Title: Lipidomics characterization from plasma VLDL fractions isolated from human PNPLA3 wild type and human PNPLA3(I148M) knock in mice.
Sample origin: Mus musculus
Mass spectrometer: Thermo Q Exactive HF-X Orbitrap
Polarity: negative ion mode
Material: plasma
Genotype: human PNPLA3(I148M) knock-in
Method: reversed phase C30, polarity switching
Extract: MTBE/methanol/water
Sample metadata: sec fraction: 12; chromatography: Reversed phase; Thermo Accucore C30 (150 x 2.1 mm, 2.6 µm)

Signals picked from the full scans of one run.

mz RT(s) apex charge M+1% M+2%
301.1634 1522 1.0e5 - - -
413.1410 1522 1.0e5 - - -
262.1169 1522 9.6e4 - - -
287.1476 1522 9.5e4 - - -
323.1475 1522 9.3e4 - - -
425.1408 1522 9.3e4 - - -
361.1847 1522 9.0e4 - - -
521.9137 1522 8.6e4 - - -
349.1400 1522 7.8e4 - - -
327.1789 1522 7.1e4 - - -
296.1354 1523 2.0e5 - - -
327.1427 1523 2.0e5 - - -
341.1582 1523 1.9e5 - - -
272.1369 1523 1.9e5 - - -
457.2173 1523 1.8e5 - - -
353.9548 1523 1.6e5 - - -
443.2016 1523 1.4e5 - - -
498.9164 1523 1.3e5 - - -
471.2321 1523 1.3e5 - - -
266.9104 1523 1.3e5 - - -
386.1799 1523 1.2e5 - - -
469.2167 1523 1.2e5 - - -
401.1410 1523 1.2e5 - - -
200.9191 1523 1.2e5 - - -
370.1849 1523 1.1e5 - - -
336.9421 1523 1.1e5 - - -
441.2220 1523 1.1e5 - - -
373.1478 1523 1.0e5 - - -
384.1643 1523 9.8e4 - - -
321.1322 1523 9.4e4 - - -
453.1716 1523 9.3e4 - - -
355.1740 1523 9.1e4 - - -
401.1791 1523 9.0e4 - - -
484.1780 1523 8.5e4 - - -
245.0891 1523 8.2e4 - - -
315.1786 1523 7.9e4 - - -
255.1098 1523 7.5e4 - - -
429.1724 1524 1.6e5 - - -
276.9735 1524 1.4e5 - - -
475.8088 1524 1.3e5 - - -
373.1846 1524 1.2e5 - - -
427.2060 1524 1.2e5 - - -
387.1638 1524 1.1e5 - - -
300.1316 1524 1.1e5 - - -
301.1524 1524 9.4e4 - - -
398.1795 1524 9.4e4 - - -
268.9073 1524 8.8e4 - - -
455.2013 1524 8.0e4 - - -
487.2279 1524 6.9e4 - - -
288.9367 1524 1.7e5 - - -
273.0847 1524 1.2e5 - - -
328.9040 1524 1.2e5 - - -
424.9113 1524 5.3e4 - - -
259.9361 1525 1.5e5 - - -
293.8851 1526 1.9e5 - - -
229.9372 1526 1.9e5 - - -
660.7102 1526 1.7e5 - - -
307.9370 1526 1.6e5 - - -
241.9464 1526 1.3e5 - - -
248.9450 1526 1.3e5 - - -
219.8783 1526 1.3e5 - - -
272.9594 1526 1.3e5 - - -
221.8786 1526 1.0e5 - - -
261.9141 1526 9.7e4 - - -
349.8750 1526 9.0e4 - - -
537.7701 1526 7.9e4 - - -
498.7868 1526 7.2e4 - - -
220.8775 1527 1.8e5 - - -
216.8793 1527 1.4e5 - - -
248.9492 1527 1.2e5 - - -
285.9090 1527 1.1e5 - - -
288.1402 1527 8.7e4 - - -
303.8870 1528 1.3e5 - - -
301.8890 1528 7.5e4 - - -
248.7302 1529 6.5e4 - - -
357.0648 1529 6.0e4 - - -
224.8917 1530 8.5e4 - - -
400.1076 1530 6.4e4 - - -
315.0819 1532 5.0e4 - - -
349.8750 1532 4.2e4 - - -
242.1763 1535 5.5e4 - - -
249.1164 1536 4.4e4 - - -
219.8783 1537 1.5e5 - - -
220.8774 1537 1.4e5 - - -
218.8776 1537 7.1e4 - - -
365.8843 1538 6.1e4 - - -
203.0599 1539 1.1e5 - - -
390.8710 1540 1.7e5 - - -
222.8781 1540 1.6e5 - - -
209.9264 1540 1.2e5 - - -
224.8800 1540 8.6e4 - - -
237.9306 1540 6.5e4 - - -
305.9176 1540 4.5e4 - - -
233.1255 1542 1.2e5 - - -
638.8350 1543 4.6e4 - - -
372.9017 1545 1.8e5 - - -
502.8598 1545 1.2e5 - - -
434.8722 1545 9.9e4 - - -
570.8477 1545 7.8e4 - - -
544.8479 1545 5.1e4 - - -
